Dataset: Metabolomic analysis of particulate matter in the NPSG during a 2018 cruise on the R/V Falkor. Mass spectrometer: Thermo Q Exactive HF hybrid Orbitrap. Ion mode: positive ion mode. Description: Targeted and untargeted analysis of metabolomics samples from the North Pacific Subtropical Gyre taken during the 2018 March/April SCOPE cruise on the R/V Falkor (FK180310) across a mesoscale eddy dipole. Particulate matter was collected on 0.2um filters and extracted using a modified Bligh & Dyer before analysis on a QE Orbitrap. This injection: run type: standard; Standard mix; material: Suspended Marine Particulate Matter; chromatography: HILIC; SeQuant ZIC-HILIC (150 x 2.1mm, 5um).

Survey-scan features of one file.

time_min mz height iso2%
9.91 88.048 1.0e5 -
9.91 120.037 7.4e4 -
9.91 187.097 7.4e4 -
9.91 393.063 7.3e4 -
9.91 266.124 6.5e4 -
9.91 105.074 5.0e4 -
9.91 90.526 4.6e4 -
9.91 74.033 4.6e4 -
9.91 135.117 4.4e4 -
9.91 168.113 4.1e4 -
9.91 123.964 3.8e4 -
9.93 270.064 1.3e5 -
9.93 292.139 5.2e4 -
9.93 327.001 4.9e4 -
9.93 350.075 4.9e4 -
9.93 306.155 4.9e4 -
9.93 143.003 4.6e4 -
9.93 280.002 4.3e4 -
9.93 163.112 3.8e4 -
9.93 455.961 3.5e4 -
9.94 257.102 3.9e4 -
9.96 105.055 1.4e5 -
9.96 146.118 3.9e4 -
9.96 543.941 3.5e4 -
9.97 269.069 1.6e5 -
9.97 349.073 1.2e5 -
9.97 73.029 4.0e4 -
9.97 477.033 3.7e4 -
9.99 167.061 4.9e4 -
10.00 126.078 4.9e4 -
10.00 302.196 4.1e4 -
10.02 173.081 5.7e4 -
10.02 201.076 5.2e4 -
10.02 232.155 5.1e4 -
10.02 364.197 5.0e4 -
10.02 132.966 4.9e4 -
10.02 273.133 4.6e4 -
10.02 647.884 3.9e4 -
10.02 120.033 3.8e4 -
10.03 191.092 9.3e4 -
10.03 237.149 5.7e4 -
10.03 350.217 5.2e4 -
10.03 112.087 4.9e4 -
10.03 123.112 4.6e4 -
10.03 105.045 3.9e4 -
10.05 220.118 4.7e4 -
10.05 320.171 4.2e4 -
10.05 267.977 3.5e4 -
10.06 225.038 5.0e4 -
10.06 139.087 4.5e4 -
10.06 202.040 4.4e4 -
10.06 172.097 3.6e4 -
10.06 210.113 3.4e4 -
10.08 208.118 4.7e4 -
10.08 229.016 4.5e4 -
10.08 83.039 4.4e4 -
10.08 169.122 4.4e4 -
10.08 277.199 4.1e4 -
10.08 153.077 3.9e4 -
10.08 242.223 3.8e4 -
10.08 332.207 3.5e4 -
10.09 236.113 4.8e4 -
10.09 184.057 3.5e4 -
10.09 232.119 3.4e4 -
10.11 91.543 5.7e4 -
10.12 137.056 8.2e4 -
10.12 180.073 6.2e4 -
10.12 168.050 3.7e4 -
10.14 170.089 3.4e4 -
10.15 152.107 4.1e4 -
10.15 158.081 4.1e4 -
10.17 115.557 9.0e4 -
10.17 167.093 4.5e4 -
10.17 408.223 3.8e4 -
10.18 350.017 8.1e4 -
10.18 271.974 3.4e4 -
10.20 213.149 5.3e4 -
10.20 108.081 4.0e4 -
10.20 199.992 3.8e4 -
10.20 284.295 3.7e4 -
10.21 142.048 6.5e4 -
10.21 399.970 4.5e4 -
10.21 183.160 4.3e4 -
10.21 161.096 4.2e4 -
10.21 396.004 4.1e4 -
10.23 254.999 5.0e4 -
10.23 480.940 5.0e4 -
10.23 229.016 4.6e4 -
10.23 271.154 4.3e4 -
10.24 223.133 5.6e4 -
10.24 203.092 4.3e4 -
10.24 247.166 3.9e4 -
10.24 272.009 3.4e4 -
10.26 202.180 6.2e4 -
10.26 112.087 5.4e4 -
10.26 138.066 5.1e4 -
10.26 228.123 4.4e4 -
10.26 231.123 3.4e4 -
10.27 283.060 1.6e5 -
10.27 113.071 1.5e5 -
10.27 370.991 5.9e4 -
10.27 74.531 4.9e4 -
10.29 122.940 4.0e4 -
10.29 141.000 3.9e4 -
10.29 153.074 3.7e4 -
10.29 147.113 3.4e4 -
10.29 131.081 3.4e4 -
10.30 156.048 7.2e4 -
10.30 626.909 4.2e4 -
10.30 119.069 4.0e4 -
10.30 229.107 3.5e4 -
10.30 226.108 3.4e4 -
10.32 160.074 8.0e4 -
10.32 158.154 4.9e4 -
10.32 232.155 4.0e4 -
10.33 189.018 1.8e5 -
10.33 202.053 5.6e4 -
10.33 207.028 5.2e4 -
10.33 163.075 5.0e4 -
10.33 74.033 4.5e4 -
10.33 89.060 3.5e4 -
10.35 211.097 6.1e4 -
10.35 60.058 6.0e4 -
10.35 187.144 4.7e4 -
10.35 241.004 4.1e4 -
10.36 269.175 4.3e4 -
10.36 184.057 3.8e4 -
10.38 288.035 9.0e4 -
10.38 65.012 5.3e4 -
10.38 227.310 3.9e4 -
10.39 165.064 1.8e5 -
10.39 223.097 4.7e4 -
10.39 332.207 4.5e4 -
10.39 97.001 3.4e4 -
10.41 143.055 1.1e5 -
10.41 199.181 4.9e4 -
10.41 543.942 4.8e4 -
10.41 139.087 4.3e4 -
10.42 649.883 4.5e4 -
10.42 289.000 4.1e4 -
10.42 350.217 3.9e4 -
10.42 138.103 3.7e4 -
10.44 502.915 6.9e4 -
10.44 70.066 5.0e4 -
10.44 269.138 4.4e4 -
10.44 320.170 3.7e4 -
10.44 366.212 3.4e4 -
10.45 225.038 5.3e4 -
10.47 132.966 5.2e4 -
10.47 189.076 4.5e4 -
10.47 289.984 3.7e4 -
10.47 117.091 3.5e4 -
10.48 210.113 4.4e4 -
10.48 149.060 4.0e4 -
10.48 256.264 3.8e4 -
10.50 203.115 1.7e5 -
10.50 285.975 5.2e4 -
10.50 192.138 4.5e4 -
10.50 167.061 4.4e4 -
10.50 122.940 3.4e4 -
10.51 173.023 7.4e4 -
10.51 152.047 5.5e4 -
10.51 89.060 5.1e4 -
10.51 244.118 3.5e4 -
10.54 266.160 3.4e4 -
10.56 103.087 1.8e5 -
10.56 113.071 1.7e5 -
10.56 113.108 1.6e5 -
10.56 128.071 1.6e5 -
10.56 128.082 1.4e5 -
10.56 150.103 1.3e5 -
10.56 121.065 1.3e5 -
10.56 151.098 1.3e5 -
10.56 136.087 1.3e5 -
10.56 138.103 1.0e5 -
10.56 167.093 9.5e4 -
10.56 85.077 9.0e4 -
10.56 138.066 8.4e4 -
10.56 153.077 8.4e4 -
10.56 336.326 7.9e4 -
10.56 370.963 7.7e4 -
10.56 144.113 7.7e4 -
10.56 131.081 7.3e4 -
10.56 232.118 6.7e4 -
10.56 267.159 6.6e4 -
10.56 442.869 6.4e4 -
10.56 96.045 5.9e4 -
10.56 177.127 5.7e4 -
10.56 226.180 5.5e4 -
10.56 197.154 5.4e4 -
10.56 320.170 5.4e4 -
10.56 133.101 5.3e4 -
10.56 237.149 5.1e4 -
10.56 172.097 4.7e4 -
10.56 148.097 4.3e4 -
10.56 269.175 4.3e4 -
10.56 228.123 4.1e4 -
10.56 241.107 3.9e4 -
10.56 88.051 3.9e4 -
10.57 365.068 6.5e4 -
10.57 688.101 6.2e4 -
10.57 135.066 4.8e4 -
10.57 183.160 4.6e4 -
10.57 123.141 4.2e4 -
10.57 203.092 3.5e4 -
10.59 398.968 1.1e5 -
10.59 140.997 6.6e4 -
10.59 481.941 3.5e4 -
10.60 199.181 4.1e4 -
10.60 187.144 3.6e4 -
10.60 170.140 3.3e4 -
10.63 183.032 9.8e4 -
10.65 95.048 9.5e4 -
10.65 142.048 5.4e4 -
10.65 350.217 4.1e4 -
10.68 173.081 3.6e4 -
10.69 276.003 3.7e4 -
10.71 135.117 4.0e4 -
10.74 112.087 5.7e4 -
10.74 195.974 5.0e4 -
10.75 302.196 4.5e4 -
10.75 83.039 4.4e4 -
10.75 85.077 4.1e4 -
10.75 648.885 3.5e4 -
10.77 157.170 4.3e4 -
10.77 201.021 4.2e4 -
10.77 210.123 3.8e4 -
10.78 376.233 4.1e4 -
10.80 108.081 3.6e4 -
10.81 122.689 8.0e4 -
10.81 123.394 7.6e4 -
10.81 260.062 6.8e4 -
10.81 167.061 5.3e4 -
10.81 241.004 5.0e4 -
10.81 123.112 4.4e4 -
10.81 227.309 4.2e4 -
10.81 457.112 3.9e4 -
10.81 122.940 3.7e4 -
10.83 170.089 4.5e4 -
10.83 332.207 3.7e4 -
10.83 249.185 3.7e4 -
10.84 141.000 5.0e4 -
10.84 119.069 4.6e4 -
10.84 146.129 4.1e4 -
10.84 223.096 3.8e4 -
10.84 710.879 3.4e4 -
10.86 331.962 4.7e4 -
10.86 117.102 3.6e4 -
10.86 320.170 3.4e4 -
10.87 83.018 1.0e5 -
10.87 301.165 4.0e4 -
10.87 278.212 3.8e4 -
10.87 218.103 3.6e4 -
10.87 228.123 3.6e4 -
10.89 279.002 9.9e4 -
10.89 340.036 9.4e4 -
10.89 72.045 8.1e4 -
10.89 500.949 7.9e4 -
10.89 89.060 4.5e4 -
10.89 112.086 3.9e4 -
10.89 126.078 3.6e4 -
10.90 203.115 1.5e5 -
10.90 225.038 6.7e4 -
10.90 60.058 4.7e4 -
10.90 177.127 4.6e4 -
10.90 128.118 4.4e4 -
10.90 102.128 3.8e4 -
10.90 194.078 3.6e4 -
10.90 198.996 3.6e4 -
10.90 170.140 3.5e4 -
10.92 72.081 1.3e5 -
10.92 156.102 4.7e4 -
10.92 158.154 4.5e4 -
10.92 712.878 3.9e4 -
10.92 180.102 3.7e4 -
10.93 171.061 6.8e4 -
10.96 628.908 4.1e4 -
10.98 143.003 4.7e4 -
10.99 184.057 4.5e4 -
11.01 376.233 4.8e4 -
11.01 187.144 3.9e4 -
11.02 112.087 5.7e4 -
11.02 271.154 4.9e4 -
11.02 129.066 4.0e4 -
11.02 60.058 3.9e4 -
11.02 133.101 3.6e4 -
11.04 136.022 5.4e4 -
11.04 123.965 5.4e4 -
11.04 370.963 5.2e4 -
11.04 149.060 4.7e4 -
11.04 364.196 4.1e4 -
11.04 178.123 4.0e4 -
11.04 710.880 4.0e4 -
11.05 183.032 1.1e5 -
11.05 199.993 4.7e4 -
11.05 150.077 4.2e4 -
11.05 228.123 4.2e4 -
11.05 180.102 4.0e4 -
11.05 232.119 3.9e4 -
11.05 150.091 3.7e4 -
11.07 93.041 4.7e4 -
11.07 126.078 4.0e4 -
11.07 237.149 3.9e4 -
11.07 135.066 3.7e4 -
11.07 285.170 3.4e4 -
11.08 454.961 9.0e4 -
11.08 204.087 6.9e4 -
11.08 246.134 3.6e4 -
11.10 74.531 5.5e4 -
11.10 350.217 3.3e4 -
11.11 60.058 4.8e4 -
11.11 444.867 3.7e4 -
11.13 99.041 8.0e4 -
11.13 135.081 4.9e4 -
11.13 198.996 4.3e4 -
11.13 174.113 3.6e4 -
11.13 289.000 3.4e4 -
11.14 498.951 1.2e5 -
11.14 329.964 1.0e5 -
11.14 455.962 5.4e4 -
11.16 415.982 6.3e4 -
11.16 280.999 5.5e4 -
11.16 112.087 4.9e4 -
11.16 283.154 4.5e4 -
11.16 313.143 4.5e4 -
11.16 153.077 4.4e4 -
11.16 104.908 4.1e4 -
11.16 157.170 4.0e4 -
11.16 119.036 3.7e4 -
11.16 130.933 3.6e4 -
11.17 315.999 9.0e4 -
11.17 166.082 4.5e4 -
11.17 148.097 4.1e4 -
11.19 106.038 7.0e4 -
11.19 178.083 5.5e4 -
11.19 177.128 4.4e4 -
11.19 149.096 3.9e4 -
11.19 171.959 3.7e4 -
11.20 202.040 5.8e4 -
11.20 252.083 4.6e4 -
11.20 211.057 4.3e4 -
11.20 302.160 4.1e4 -
11.20 626.909 3.7e4 -
11.20 86.072 3.6e4 -
11.20 382.243 3.5e4 -
11.22 138.028 1.8e5 -
11.22 290.110 1.5e5 -
11.22 501.914 1.2e5 -
11.22 182.044 1.1e5 -
11.22 394.007 8.6e4 -
11.22 210.087 8.4e4 -
11.22 542.940 7.4e4 -
11.22 544.939 6.1e4 -
11.22 189.076 5.1e4 -
11.22 232.155 4.4e4 -
11.22 108.056 4.1e4 -
11.22 301.165 4.1e4 -
11.23 223.104 9.6e4 -
11.23 156.077 9.6e4 -
11.23 217.006 6.2e4 -
11.23 228.111 5.4e4 -
11.23 223.097 4.1e4 -
11.23 198.996 3.9e4 -
11.25 101.028 7.7e4 -
11.25 370.963 4.8e4 -
11.25 192.138 4.8e4 -
11.25 102.128 4.0e4 -
11.26 351.018 4.8e4 -
11.26 97.001 4.2e4 -
11.26 440.996 3.7e4 -
11.28 227.024 5.3e4 -
11.28 181.109 5.2e4 -
11.28 177.055 3.6e4 -
11.30 140.067 7.8e4 -
11.30 167.093 5.0e4 -
11.30 184.057 4.4e4 -
11.30 174.113 4.0e4 -
11.31 385.532 4.5e4 -
11.31 152.107 4.0e4 -
11.31 271.974 3.8e4 -
11.31 228.123 3.4e4 -
11.32 216.005 1.7e5 -
11.32 262.129 1.5e5 -
11.32 228.196 1.4e5 -
11.32 266.223 1.2e5 -
11.32 336.326 1.2e5 -
11.32 94.066 1.2e5 -
11.32 274.274 1.2e5 -
11.32 310.310 9.0e4 -
11.32 112.087 8.7e4 -
11.32 161.096 7.9e4 -
11.32 163.076 6.9e4 -
11.32 149.082 6.6e4 -
11.32 237.149 6.0e4 -
11.32 244.155 5.9e4 -
11.32 278.212 5.8e4 -
11.32 139.087 5.5e4 -
11.32 138.103 5.5e4 -
11.32 138.066 5.5e4 -
11.32 331.962 4.6e4 -
